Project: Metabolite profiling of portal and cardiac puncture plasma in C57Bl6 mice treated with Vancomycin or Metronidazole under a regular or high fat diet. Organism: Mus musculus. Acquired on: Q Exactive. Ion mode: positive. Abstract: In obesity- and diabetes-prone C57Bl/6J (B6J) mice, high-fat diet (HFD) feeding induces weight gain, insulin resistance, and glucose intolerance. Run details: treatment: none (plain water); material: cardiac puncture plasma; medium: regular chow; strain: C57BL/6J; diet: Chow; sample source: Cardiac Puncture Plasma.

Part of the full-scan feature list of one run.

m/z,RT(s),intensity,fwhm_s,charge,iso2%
186.221,279,4.1e5,8,1,-
276.072,279,3.1e5,9,-,-
228.267,280,2.3e5,5,1,-
102.127,280,8.0e5,16,1,-
131.070,280,6.0e5,4,1,-
261.129,280,3.0e5,6,1,-
385.271,280,2.8e5,3,1,-
80.020,280,5.2e5,1,-,-
180.086,281,8.4e5,10,-,-
85.028,281,6.6e5,11,-,-
163.059,281,4.4e5,12,-,-
97.028,281,3.0e5,9,-,-
226.036,281,9.1e5,2,1,-
154.016,281,7.6e5,2,-,-
198.042,281,5.8e5,2,-,-
127.038,281,5.3e5,12,-,-
184.026,281,4.6e5,2,-,-
162.075,281,4.5e5,11,-,-
516.296,281,3.0e5,2,1,-
464.280,281,2.7e5,2,1,-
500.301,281,2.2e5,2,1,-
337.271,281,2.2e5,2,1,-
190.013,281,2.1e5,3,-,-
480.275,281,8.6e5,2,1,-
533.322,281,6.7e5,2,-,-
282.277,281,3.8e5,2,-,-
498.285,281,3.5e5,2,1,-
531.307,281,3.4e5,3,-,-
214.037,281,3.2e5,2,-,-
240.070,281,2.8e5,2,-,-
208.026,281,2.2e5,2,-,-
377.142,281,2.2e5,2,-,-
514.280,281,2.6e5,2,1,-
180.031,281,2.5e5,2,-,-
240.151,282,3.0e5,3,-,-
284.205,283,5.6e5,7,-,-
239.147,283,2.6e6,12,-,-
264.132,283,2.9e5,1,-,-
157.027,284,1.5e6,3,-,-
697.203,284,1.0e6,3,-,-
83.016,284,8.1e5,2,-,-
240.179,284,4.5e5,4,-,-
226.127,284,3.4e5,3,-,-
259.073,284,1.5e6,4,-,-
160.069,284,9.0e5,3,-,-
283.173,284,3.3e5,3,-,-
81.019,284,1.1e6,2,-,-
139.053,284,9.3e5,2,-,-
322.140,285,3.8e5,4,-,-
640.281,285,8.7e5,2,-,-
157.027,285,2.3e6,3,-,-
233.061,285,1.1e6,2,-,-
160.128,286,3.1e5,3,-,-
218.047,286,1.0e6,1,-,-
256.174,286,1.4e6,1,-,-
161.026,286,9.0e5,3,-,-
151.096,287,8.6e5,2,-,-
204.048,287,1.4e6,2,-,-
159.038,288,1.4e6,3,-,-
160.070,288,1.0e6,4,-,-
168.065,288,8.4e5,3,-,-
616.171,289,1.2e6,1,-,-
157.029,289,1.7e6,3,-,-
157.044,289,8.7e5,2,-,-
79.011,290,2.4e6,3,-,-
79.031,290,2.3e6,3,-,-
391.099,290,1.0e6,4,-,-
694.184,290,8.2e5,3,-,-
79.008,291,1.6e6,1,-,-
101.003,291,1.5e6,10,-,-
79.032,291,1.4e6,2,-,-
408.419,291,4.0e5,2,-,-
157.029,292,8.7e5,2,-,-
640.283,292,6.4e5,2,-,-
160.072,292,5.8e5,5,-,-
160.030,292,7.7e5,3,-,-
175.001,292,3.6e5,1,-,-
256.174,292,2.3e5,2,-,-
295.064,293,2.8e5,2,-,-
160.132,293,2.0e5,5,-,-
160.074,293,5.9e5,2,-,-
127.038,293,1.1e6,2,-,-
151.061,294,6.3e5,3,-,-
138.042,294,1.4e6,7,-,-
83.016,294,2.3e5,5,-,-
383.113,294,6.0e5,2,-,-
533.436,294,2.4e5,3,-,-
640.296,294,4.3e5,4,-,-
387.065,295,1.1e6,3,-,-
181.089,295,6.7e5,6,-,-
85.028,295,1.9e6,10,-,-
163.059,295,1.9e6,9,-,-
271.090,295,1.5e6,7,-,-
175.001,295,4.2e5,1,-,-
386.143,296,4.1e5,3,-,-
199.099,296,1.6e6,8,-,-
534.325,296,7.9e5,3,-,-
137.040,296,5.8e5,4,-,-
498.285,297,6.4e5,3,-,-
480.275,297,5.8e5,3,-,-
462.264,297,5.7e5,3,-,-
538.278,297,4.5e5,3,-,-
145.049,297,2.6e6,10,-,-
533.323,297,2.4e6,3,-,-
516.296,297,8.2e5,2,-,-
291.068,297,1.3e6,3,-,-
219.025,298,4.8e5,4,-,-
200.100,298,3.5e5,3,-,-
119.015,298,2.4e5,2,-,-
290.074,298,4.4e5,2,-,-
259.102,298,3.3e5,3,-,-
204.086,298,2.4e5,3,-,-
175.047,298,2.2e5,1,-,-
244.077,298,1.3e6,3,1,-
383.113,298,7.7e5,3,-,-
162.075,298,7.7e5,9,-,-
365.103,298,5.0e5,2,-,-
319.136,298,3.2e5,3,-,-
410.048,298,3.0e5,3,-,-
139.049,298,2.8e5,2,-,-
160.074,298,2.6e5,2,-,-
137.026,299,6.2e5,7,-,-
366.099,299,5.7e5,7,-,-
137.040,299,5.0e5,3,-,-
144.065,299,3.8e5,5,-,-
126.021,299,2.9e5,2,-,-
126.054,299,2.4e5,2,-,-
177.065,299,4.4e5,3,-,-
360.147,299,3.0e5,2,-,-
136.039,299,2.1e6,2,-,-
127.038,299,1.4e6,7,-,-
344.080,299,8.4e5,4,-,-
651.530,299,7.3e5,3,1,-
378.083,299,5.6e5,5,-,-
325.110,299,2.7e5,1,-,-
155.069,299,2.6e5,1,-,-
97.028,300,1.1e6,8,-,-
109.028,300,3.6e5,3,-,-
169.027,300,2.9e5,2,-,-
71.049,300,5.4e5,2,-,-
342.137,300,3.8e5,2,-,-
136.039,300,1.8e6,2,-,-
270.089,300,1.0e6,5,-,-
626.518,300,5.4e5,3,-,-
130.049,300,2.0e5,3,-,-
155.052,301,2.9e5,4,-,-
613.513,301,2.3e5,3,-,-
653.544,301,1.8e5,2,-,-
625.514,301,1.0e6,4,-,-
117.054,302,2.4e6,2,-,-
623.498,302,4.8e5,3,-,-
580.412,302,2.5e5,4,2,-
227.149,302,6.1e5,4,-,-
118.064,302,3.5e5,57,-,-
599.499,302,3.0e6,3,1,-
71.049,303,1.2e6,5,-,-
99.043,303,4.7e5,6,-,-
630.547,303,4.0e5,5,1,-
117.054,303,2.5e6,3,-,-
244.153,303,5.2e5,8,-,-
597.484,303,1.9e5,4,-,-
522.371,303,3.5e5,5,-,-
203.034,303,2.7e5,5,-,-
163.041,303,2.0e5,4,-,-
551.392,304,2.7e5,5,2,-
139.036,304,2.7e5,3,-,-
183.048,304,2.3e5,5,-,-
226.109,305,2.1e6,4,1,6
601.515,305,1.1e6,3,1,-
151.096,305,8.8e5,71,-,-
262.163,305,3.8e5,6,-,-
342.137,305,2.2e5,6,-,-
603.531,305,2.5e6,3,1,12
141.000,305,3.9e5,8,-,-
466.172,305,1.8e5,2,-,-
136.061,305,8.6e5,5,-,-
269.099,305,3.8e5,5,-,-
631.947,305,2.9e5,4,2,-
474.324,305,2.6e5,4,-,-
660.465,305,2.5e5,2,-,-
152.056,305,6.1e5,4,-,-
172.096,306,6.9e5,10,1,-
631.445,306,3.7e5,4,-,-
577.514,306,3.5e5,3,1,-
301.137,306,2.4e5,5,-,-
100.075,306,2.4e5,66,-,-
168.122,306,1.9e5,51,-,-
575.499,307,2.6e6,3,1,-
602.927,308,3.6e5,7,-,-
416.283,308,2.7e5,7,1,-
85.039,308,2.2e5,24,-,-
493.350,308,1.9e5,6,1,-
711.498,308,1.9e5,6,-,-
226.127,308,1.9e5,7,-,-
74.096,308,1.8e6,2,-,-
190.106,308,5.6e5,7,-,-
239.147,309,1.5e6,27,-,-
391.099,309,6.1e5,4,1,-
141.000,309,4.2e5,65,-,-
159.030,309,2.7e5,10,-,-
